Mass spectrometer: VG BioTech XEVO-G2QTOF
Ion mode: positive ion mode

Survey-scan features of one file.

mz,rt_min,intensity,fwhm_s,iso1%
249.038,0.90,1.3e3,2,-
174.890,0.90,1.0e3,1,-
262.102,0.91,4.7e2,2,-
204.086,0.91,4.5e2,2,-
455.116,0.91,1.2e3,1,-
159.074,0.91,6.7e2,1,19
277.037,0.91,4.3e2,1,-
119.034,0.92,1.2e3,2,11
173.024,0.92,5.6e2,2,-
307.046,0.92,6.8e2,1,-
117.074,0.92,5.5e2,2,-
134.045,0.93,9.1e2,2,-
476.168,0.93,6.5e2,1,-
173.020,0.93,4.6e2,3,-
161.093,0.93,1.2e3,2,-
176.093,0.93,1.2e3,6,-
264.071,0.93,6.5e2,1,-
123.066,0.93,4.6e2,3,-
105.057,0.93,4.3e2,0,-
306.000,0.93,6.0e2,1,-
495.020,0.93,5.6e2,2,-
144.066,0.93,4.3e2,2,-
429.937,0.93,6.3e2,2,-
591.986,0.93,5.5e2,1,55
251.076,0.93,4.5e2,1,-
93.034,0.93,9.0e2,2,-
269.147,0.93,5.2e2,1,-
146.119,0.94,8.3e2,3,-
396.046,0.94,6.0e2,1,-
271.082,0.94,4.8e2,1,-
87.044,0.94,4.7e2,3,-
490.179,0.94,1.2e3,1,25
251.080,0.94,6.6e2,2,-
494.010,0.94,6.6e2,4,-
168.065,0.94,5.5e2,2,-
115.040,0.94,1.2e3,4,-
137.081,0.94,5.3e2,2,-
783.218,0.94,1.3e3,3,29
101.061,0.94,8.7e2,3,-
99.045,0.94,7.8e2,4,-
291.988,0.94,4.9e2,3,-
70.066,0.94,9.7e2,2,-
186.076,0.94,9.5e2,3,-
476.161,0.94,7.4e2,2,-
558.088,0.94,5.6e2,1,-
206.103,0.95,1.2e3,2,-
837.134,0.95,6.6e2,3,-
351.069,0.95,6.0e2,2,-
258.114,0.95,4.6e2,2,-
523.188,0.95,4.5e2,2,-
350.146,0.95,4.4e2,1,-
205.120,0.95,1.3e3,2,-
332.142,0.95,8.0e2,1,-
269.154,0.95,6.9e2,1,-
166.087,0.95,5.6e2,2,-
143.085,0.95,4.7e2,2,-
236.149,0.95,4.5e2,2,-
361.136,0.95,4.2e2,2,-
256.084,0.95,1.0e3,1,-
289.092,0.95,1.0e3,2,-
128.037,0.95,6.6e2,2,-
285.119,0.95,6.5e2,1,-
141.018,0.95,6.3e2,2,-
438.044,0.95,6.1e2,1,-
136.075,0.95,5.5e2,2,-
222.097,0.95,4.8e2,2,-
294.190,0.95,7.8e2,2,-
251.142,0.95,7.1e2,4,-
153.076,0.95,5.9e2,2,-
148.098,0.95,5.4e2,3,-
277.132,0.95,5.3e2,1,-
686.241,0.95,5.2e2,1,-
272.112,0.95,4.6e2,2,-
112.076,0.95,1.2e3,2,-
199.064,0.95,1.1e3,2,-
426.045,0.95,6.3e2,3,-
739.163,0.95,5.4e2,1,-
414.048,0.95,5.4e2,2,-
160.135,0.95,4.6e2,2,-
189.124,0.95,4.3e2,2,-
294.000,0.95,4.3e2,1,-
217.122,0.95,4.2e2,1,-
219.099,0.95,1.2e3,1,-
158.053,0.95,8.4e2,2,-
306.005,0.95,6.2e2,2,-
158.118,0.95,5.2e2,2,-
186.115,0.95,4.6e2,2,-
263.053,0.95,4.5e2,1,-
490.182,0.96,9.4e2,2,-
335.077,0.96,9.2e2,2,-
176.110,0.96,8.4e2,1,-
152.057,0.96,7.3e2,2,-
476.169,0.96,6.3e2,2,-
162.113,0.96,5.9e2,2,-
278.127,0.96,5.2e2,2,-
723.191,0.96,4.3e2,3,-
332.135,0.96,1.2e3,3,-
307.098,0.96,1.1e3,2,-
323.073,0.96,7.0e2,1,-
836.127,0.96,6.4e2,3,-
